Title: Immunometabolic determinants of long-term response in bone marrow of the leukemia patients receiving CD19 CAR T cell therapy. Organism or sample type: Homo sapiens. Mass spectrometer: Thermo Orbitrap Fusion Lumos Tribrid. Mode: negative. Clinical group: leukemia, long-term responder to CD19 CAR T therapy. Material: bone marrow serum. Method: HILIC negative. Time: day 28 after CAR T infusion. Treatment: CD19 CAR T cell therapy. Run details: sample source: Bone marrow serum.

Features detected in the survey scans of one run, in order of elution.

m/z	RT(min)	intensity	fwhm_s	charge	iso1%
225.0517	5.85	9.0e4	5	-	-
193.8155	5.85	8.8e4	3	-	-
199.0378	5.85	8.6e4	4	-	-
238.9130	5.85	8.4e4	3	-	-
157.8628	5.85	8.2e4	4	-	-
154.8688	5.85	8.2e4	4	-	-
229.0410	5.85	7.9e4	3	-	-
476.1834	5.85	7.3e4	3	-	-
172.8425	5.85	7.1e4	2	-	-
202.0301	5.85	6.9e4	3	-	-
94.9251	5.85	1.1e6	3	-	-
132.9002	5.85	8.2e5	4	-	-
176.0387	5.85	7.0e5	3	-	-
465.2499	5.85	4.7e5	2	-	-
514.3027	5.85	4.3e5	4	1	27
128.9992	5.85	3.7e5	3	-	-
511.2553	5.85	3.5e5	3	-	-
146.8667	5.85	3.5e5	3	-	-
239.9055	5.85	3.0e5	4	-	-
144.8697	5.85	3.0e5	3	-	-
130.9962	5.85	2.4e5	3	-	-
160.9356	5.85	2.3e5	5	-	-
241.9025	5.85	2.0e5	3	-	-
96.9221	5.85	1.8e5	3	-	-
211.0014	5.85	1.7e5	2	-	-
163.0401	5.85	1.6e5	3	-	-
195.0449	5.85	1.2e5	3	-	-
192.0303	5.85	1.2e5	6	-	-
167.8367	5.85	1.2e5	5	-	-
108.9019	5.85	1.1e5	3	-	-
166.8355	5.85	1.0e5	3	-	-
148.8637	5.85	1.0e5	3	-	-
307.1190	5.85	8.5e4	3	-	-
220.9709	5.85	8.2e4	3	-	-
110.8990	5.85	8.1e4	3	-	-
267.0735	5.86	4.2e5	5	-	-
261.8924	5.86	2.1e5	4	-	-
328.1623	5.86	1.6e5	2	2	41
263.8894	5.86	1.3e5	4	-	-
116.0099	5.86	1.2e5	8	-	-
253.8269	5.86	6.8e4	4	-	-
255.8222	5.87	9.5e5	5	-	-
257.8192	5.87	9.1e5	5	-	-
259.8161	5.87	2.9e5	5	-	-
505.2085	5.87	2.4e5	2	1	28
219.8454	5.87	1.6e5	5	-	-
309.1011	5.87	1.0e5	3	-	-
288.6196	5.87	9.9e4	3	2	29
221.8425	5.87	8.4e4	6	-	-
103.0403	5.89	1.1e6	2	-	-
158.0823	5.89	1.8e5	3	-	-
70.9460	5.90	4.2e5	4	-	-
166.1325	5.90	4.2e5	3	1	10
151.0071	5.90	7.2e4	4	-	-
357.1833	5.91	7.3e4	3	2	37
73.0294	5.92	6.0e5	8	-	-
447.2756	5.92	7.9e4	4	1	26
139.9845	5.94	1.6e5	7	-	-
509.2760	5.95	8.4e4	3	1	28
170.0823	5.96	6.2e5	3	1	8
497.2762	5.96	2.8e5	3	1	30
470.0879	5.99	2.4e5	2	1	21
475.2917	5.99	8.5e4	3	1	26
116.9287	6.00	4.8e5	2	-	-
70.9460	6.02	6.5e5	4	-	-
140.9758	6.02	3.2e5	16	-	-
89.9696	6.02	2.7e5	15	-	-
108.9198	6.02	7.6e4	15	-	-
106.9227	6.02	7.6e4	15	-	-
72.9431	6.03	5.5e5	18	-	-
87.9726	6.03	3.8e5	15	-	-
142.9729	6.03	3.1e5	15	-	-
195.9761	6.03	2.0e5	15	-	-
193.9791	6.03	1.5e5	15	-	-
125.9463	6.03	1.2e5	15	-	-
123.9493	6.03	1.2e5	15	-	-
74.9401	6.03	1.1e5	12	-	-
197.9732	6.03	1.0e5	14	-	-
144.9699	6.03	1.0e5	16	-	-
70.9460	6.06	5.9e5	8	-	-
473.2760	6.06	1.8e5	2	1	28
134.8655	6.06	1.2e5	8	-	-
132.8679	6.07	1.6e5	10	-	-
158.9101	6.07	9.7e4	8	-	-
75.0089	6.08	7.1e5	2	1	2
121.0444	6.08	5.5e5	11	1	5
87.0090	6.08	5.3e5	2	-	-
151.0708	6.08	3.1e5	17	-	-
129.0557	6.09	6.2e5	18	1	7
121.0777	6.09	1.6e5	11	-	-
162.9824	6.09	1.1e5	21	-	-
152.1168	6.09	9.5e4	21	-	-
103.0401	6.10	8.3e5	17	-	-
260.0631	6.10	1.2e5	2	2	24
470.0878	6.10	1.2e5	2	-	-
122.0840	6.10	8.8e4	16	-	-
345.1015	6.10	7.7e4	2	-	-
162.8391	6.11	4.5e5	9	-	-
160.8421	6.11	4.4e5	11	-	-
145.0618	6.11	3.3e5	2	-	-
521.1340	6.11	3.1e5	2	1	23
471.2605	6.11	2.7e5	3	-	-
378.0614	6.11	2.3e5	6	1	13
222.0772	6.11	2.2e5	2	-	-
208.9346	6.11	1.3e5	3	-	-
164.8362	6.11	1.2e5	7	-	-
210.9309	6.11	1.1e5	3	-	-
299.0805	6.11	7.1e4	2	-	-
619.2903	6.12	1.8e5	3	1	35
156.9123	6.12	1.7e5	8	-	-
113.9942	6.12	9.4e4	3	-	-
230.9969	6.12	8.2e4	7	-	-
88.0040	6.12	7.5e4	14	-	-
112.9225	6.12	6.8e4	11	-	-
408.1667	6.13	1.0e5	6	1	20
426.1775	6.13	8.7e4	5	1	18
258.8190	6.13	7.6e4	10	-	-
128.9992	6.14	7.4e5	3	-	-
223.0289	6.14	5.4e5	3	-	-
225.0260	6.14	5.3e5	3	-	-
130.9963	6.14	5.2e5	3	-	-
497.2762	6.14	2.7e5	3	-	-
283.0820	6.14	2.6e5	2	-	-
227.0231	6.14	1.6e5	3	-	-
319.0560	6.14	8.6e4	2	-	-
132.9934	6.14	8.1e4	4	-	-
467.2652	6.14	6.8e4	5	-	-
263.8894	6.15	2.0e5	11	-	-
113.9943	6.15	1.2e5	10	-	-
462.1775	6.15	7.5e4	5	1	31
467.2292	6.15	7.2e4	2	-	-
144.0302	6.15	6.9e4	3	-	-
255.8222	6.16	1.2e6	8	-	-
257.8192	6.16	1.2e6	8	-	-
259.8161	6.16	4.0e5	12	-	-
261.8924	6.16	2.8e5	8	-	-
221.8425	6.16	1.1e5	12	-	-
256.8220	6.16	8.0e4	10	1	24
253.8268	6.16	7.1e4	8	-	-
299.8662	6.16	6.9e4	8	-	-
475.2918	6.17	1.2e5	2	-	-
595.2902	6.17	9.2e4	2	-	-
244.1092	6.17	6.8e4	4	-	-
219.8454	6.17	1.8e5	8	-	-
171.1139	6.17	1.3e5	4	-	-
479.0302	6.17	9.8e4	3	-	-
441.2134	6.17	9.8e4	2	-	-
252.0449	6.18	4.0e5	3	-	-
145.0618	6.18	1.8e5	3	-	-
157.0367	6.18	9.6e4	12	-	-
96.9697	6.18	9.6e4	12	-	-
464.0541	6.18	9.3e4	2	-	-
156.0125	6.18	9.2e4	2	-	-
156.9446	6.18	8.0e4	14	-	-
543.2980	6.19	5.4e5	2	1	26
507.3210	6.19	2.8e5	2	1	23
493.3053	6.19	2.4e5	2	1	26
123.9020	6.19	2.3e5	14	-	-
159.9392	6.19	2.3e5	14	-	-
300.0395	6.19	2.2e5	9	-	-
486.0361	6.19	2.0e5	2	-	-
181.0004	6.19	1.6e5	12	-	-
250.0392	6.19	1.0e5	3	-	-
122.9853	6.19	9.7e4	2	-	-
280.9932	6.19	9.5e4	3	-	-
125.8999	6.19	8.9e4	13	-	-
282.9913	6.19	8.3e4	3	-	-
565.2797	6.19	8.3e4	2	-	-
219.0775	6.19	7.9e4	9	-	-
187.0725	6.19	7.6e4	3	-	-
78.9590	6.19	6.9e4	4	-	-
269.0546	6.20	5.8e5	3	1	8
521.1343	6.20	3.7e5	2	-	-
160.9356	6.20	1.7e5	13	-	-
253.1347	6.20	1.6e5	11	-	-
233.0780	6.20	9.6e4	3	-	-
143.0462	6.20	8.5e4	4	-	-
611.3811	6.21	2.6e5	4	1	36
218.0935	6.21	1.0e5	10	-	-
347.1630	6.22	1.3e5	4	1	25
151.0612	6.24	2.0e5	7	-	-
265.1194	6.24	1.7e5	3	-	-
157.8628	6.24	1.3e5	13	-	-
537.2712	6.24	1.1e5	5	1	32
302.1148	6.24	1.0e5	3	-	-
221.8524	6.24	8.3e4	20	-	-
96.9763	6.24	6.8e4	14	-	-
187.0379	6.25	7.7e5	7	1	5
138.8900	6.25	3.1e5	12	-	-
173.0042	6.25	2.3e5	8	-	-
213.0171	6.25	1.1e5	14	-	-
219.8553	6.25	1.1e5	20	-	-
159.0411	6.25	9.9e4	11	-	-
223.0976	6.25	9.2e4	4	-	-
93.9968	6.25	7.4e4	4	-	-
151.8741	6.25	7.2e4	13	-	-
94.9250	6.26	1.2e6	19	-	-
155.8657	6.26	9.1e5	12	-	-
473.2762	6.26	5.0e5	3	1	24
144.8697	6.26	3.6e5	10	-	-
146.8667	6.26	3.5e5	11	-	-
327.0988	6.26	3.5e5	2	1	21
108.9019	6.26	2.1e5	13	-	-
166.8355	6.26	1.6e5	11	-	-
154.8688	6.26	1.5e5	12	-	-
110.8990	6.26	1.4e5	19	-	-
172.8425	6.26	1.2e5	7	-	-
174.8396	6.26	1.2e5	7	-	-
148.8637	6.26	1.2e5	12	-	-
118.8996	6.26	7.4e4	14	-	-
122.9757	6.26	7.0e4	11	-	-
179.8407	6.26	6.8e4	6	-	-
447.2604	6.27	9.7e5	3	1	26
239.9055	6.27	3.9e5	9	-	-
170.8332	6.27	3.7e5	10	-	-
162.8425	6.27	3.4e5	11	-	-
164.8392	6.27	3.2e5	11	-	-
241.9025	6.27	2.6e5	11	-	-
459.2606	6.27	2.4e5	3	1	26
269.1395	6.27	2.3e5	4	1	20
96.9221	6.27	2.2e5	19	-	-
172.8305	6.27	2.1e5	10	-	-
236.1055	6.27	1.9e5	16	1	13
278.0549	6.27	1.8e5	3	-	-
170.0823	6.27	1.7e5	10	-	-
221.1547	6.27	1.6e5	16	-	-
220.9710	6.27	1.5e5	10	-	-
443.1565	6.27	1.2e5	2	-	-
371.1049	6.27	1.1e5	12	-	-
175.0013	6.27	1.1e5	9	-	-
213.1133	6.27	1.1e5	3	-	-
242.1763	6.27	9.7e4	12	-	-
376.1515	6.27	9.6e4	5	-	-
150.8897	6.27	9.6e4	11	-	-
156.8658	6.27	9.4e4	12	-	-
174.8285	6.27	8.7e4	9	-	-
182.9886	6.27	7.0e4	14	-	-
204.8253	6.27	6.9e4	10	-	-
141.0169	6.28	9.4e5	13	1	5
168.8362	6.28	2.2e5	11	-	-
217.0030	6.28	2.0e5	13	-	-
137.9865	6.28	1.4e5	4	-	-
294.1793	6.28	1.2e5	43	-	-
179.0382	6.28	1.1e5	13	-	-
329.1527	6.28	8.6e4	8	-	-
98.9719	6.28	7.4e4	6	-	-
117.9286	6.29	5.6e5	21	1	8
161.9137	6.29	1.5e5	19	-	-
169.8340	6.29	1.3e5	20	-	-
150.8866	6.29	1.2e5	16	-	-
152.8837	6.29	1.2e5	11	-	-
298.0425	6.29	1.0e5	3	-	-
271.1551	6.29	3.0e5	9	1	16
236.9529	6.29	2.6e5	7	-	-
114.9341	6.29	2.6e5	20	-	-
464.3022	6.29	2.2e5	5	1	29
100.0226	6.29	1.6e5	11	-	-
167.8366	6.29	1.1e5	20	-	-
144.0124	6.29	7.9e4	9	-	-
90.0276	6.30	1.3e6	2	-	-
279.0389	6.30	1.1e5	3	-	-
134.9042	6.30	7.6e4	18	-	-
110.0247	6.30	6.9e4	20	-	-
378.2416	6.31	3.1e5	3	1	17
193.8155	6.31	1.5e5	18	-	-
183.0412	6.31	1.2e5	3	-	-
133.0507	6.31	8.0e4	3	-	-
153.0306	6.32	1.1e6	3	1	7
201.8021	6.32	3.5e5	18	-	-
306.0580	6.32	2.4e5	3	-	-
342.9877	6.32	2.0e5	4	1	17
301.0209	6.32	1.3e5	4	-	-
173.9625	6.32	1.0e5	5	-	-
213.0044	6.32	9.9e4	6	-	-
194.9938	6.32	9.5e4	6	-	-
360.9984	6.32	6.9e4	3	-	-
186.0456	6.33	7.8e5	5	1	10
99.9257	6.33	6.8e5	11	-	-
263.6282	6.33	2.0e5	8	-	-
115.0208	6.33	1.7e5	5	-	-
241.9737	6.33	1.7e5	5	-	-
213.8892	6.33	1.4e5	5	-	-
550.2464	6.33	1.3e5	4	1	37
226.9686	6.33	1.0e5	4	-	-
235.0451	6.33	8.9e4	5	-	-
215.8862	6.33	8.6e4	6	-	-
248.9165	6.33	8.5e4	4	-	-
288.9860	6.33	7.8e4	4	-	-
225.9574	6.33	7.4e4	5	-	-
221.0122	6.34	1.2e6	4	1	4
528.2643	6.34	5.3e5	4	1	28
201.0380	6.34	4.9e5	5	1	11
155.9520	6.34	3.0e5	5	-	-
100.9335	6.34	2.2e5	4	-	-
216.9812	6.34	1.9e5	4	-	-
293.0334	6.34	1.9e5	3	-	-
326.8939	6.34	9.1e4	5	-	-
88.1289	6.34	7.3e4	4	-	-
87.0088	6.35	8.4e5	34	-	-
71.0138	6.35	1.7e5	5	-	-
188.9497	6.35	1.5e5	4	-	-
270.9755	6.35	1.2e5	4	-	-
527.2141	6.35	1.1e5	4	-	-
100.9258	6.35	7.1e4	8	-	-
146.9830	6.36	9.0e4	11	-	-
135.0270	6.36	8.0e4	5	-	-
245.9663	6.36	7.4e4	6	-	-
129.9944	6.36	7.2e4	8	-	-
194.0459	6.37	1.2e5	15	-	-
445.2448	6.37	9.0e4	5	-	-
171.0275	6.38	1.8e5	9	-	-
376.2260	6.38	1.3e5	4	-	-
144.0666	6.39	1.5e5	6	-	-
171.8887	6.39	9.1e4	14	-	-
227.1038	6.40	2.4e5	3	1	13
153.8686	6.41	2.7e5	6	-	-
415.1977	6.41	2.6e5	3	-	-
236.9529	6.41	2.4e5	7	-	-
216.8537	6.41	1.5e5	18	-	-
298.0700	6.41	1.0e5	7	-	-
441.1771	6.41	8.6e4	3	-	-
174.8871	6.41	8.5e4	13	-	-
222.9686	6.41	6.8e4	8	-	-
258.0749	6.42	5.5e5	3	1	8
511.2918	6.42	3.6e5	4	1	30
119.9469	6.42	2.9e5	15	-	-
447.2605	6.42	1.2e5	3	-	-
87.0201	6.42	1.0e5	4	-	-
222.0982	6.42	9.4e4	3	-	-
257.1396	6.42	7.1e4	5	-	-
121.9440	6.43	9.8e4	15	-	-
118.9269	6.44	1.4e5	21	-	-
98.9719	6.44	1.3e5	5	-	-
146.9660	6.45	2.2e5	7	-	-
268.8010	6.45	7.1e4	15	-	-
171.9469	6.46	3.1e5	7	-	-
208.9346	6.46	2.6e5	3	-	-
283.0788	6.46	2.0e5	7	-	-
210.9315	6.46	1.0e5	3	-	-
250.9817	6.46	8.8e4	3	-	-
318.0286	6.46	8.2e4	2	-	-
316.8905	6.46	7.8e4	4	-	-
319.0155	6.46	7.6e4	2	-	-
194.9059	6.47	1.1e6	7	-	-
263.9498	6.47	7.3e5	26	1	11
115.9207	6.47	2.4e5	3	-	-
513.9857	6.47	2.1e5	2	-	-
195.9058	6.47	1.7e5	7	-	-
199.0585	6.47	1.7e5	4	-	-
254.0802	6.47	9.7e4	2	-	-
223.0340	6.47	8.3e4	4	-	-
222.0303	6.47	8.0e4	2	-	-
100.9336	6.48	8.9e5	3	-	-
155.0099	6.48	3.2e5	2	-	-
111.0200	6.48	3.0e5	2	-	-
247.0782	6.48	2.0e5	3	-	-
129.0193	6.48	1.9e5	8	-	-
169.0982	6.48	1.6e5	4	-	-
132.9235	6.48	1.4e5	3	-	-
246.0748	6.48	1.4e5	7	-	-
227.1037	6.48	1.2e5	2	-	-
101.9337	6.48	1.1e5	2	-	-
79.9565	6.48	1.1e5	4	-	-
142.9441	6.48	9.6e4	3	-	-
201.9966	6.48	7.7e4	2	-	-
148.9912	6.48	7.5e4	17	-	-
147.0451	6.49	7.3e5	3	-	-
88.0404	6.49	6.8e5	3	-	-
427.1078	6.49	1.7e5	3	-	-
133.0507	6.49	1.1e5	4	-	-
178.2952	6.49	9.0e4	5	-	-
454.0128	6.49	8.2e4	7	-	-
148.0485	6.50	7.0e5	3	1	8
129.0557	6.50	3.6e5	10	1	13
245.9837	6.50	1.4e5	15	-	-
116.0506	6.50	8.3e4	5	-	-
280.2363	6.50	7.2e4	25	-	-
255.1967	6.50	7.1e4	3	-	-
293.1760	6.51	7.2e5	27	-	-
512.0224	6.51	6.3e5	4	1	25
348.0080	6.51	4.9e5	4	1	7
108.5110	6.51	3.5e5	3	-	-
267.1238	6.51	1.6e5	3	-	-
213.1496	6.51	9.9e4	29	-	-
378.0736	6.51	8.6e4	4	-	-
101.0609	6.51	7.4e4	3	-	-
95.9761	6.52	4.5e5	4	-	-
117.0193	6.52	4.0e5	11	-	-
79.9573	6.52	3.8e5	4	-	-
108.5134	6.52	3.6e5	4	-	-
438.0366	6.52	2.7e5	4	-	-
206.0003	6.52	1.7e5	3	-	-
199.0976	6.52	1.4e5	9	-	-
252.0559	6.52	1.1e5	5	-	-
108.7616	6.52	1.1e5	3	-	-
277.1443	6.52	1.0e5	5	-	-
121.9914	6.52	9.6e4	3	-	-
309.1710	6.52	9.2e4	26	-	-
329.1527	6.52	7.9e4	10	-	-
122.0248	6.52	7.5e4	8	-	-
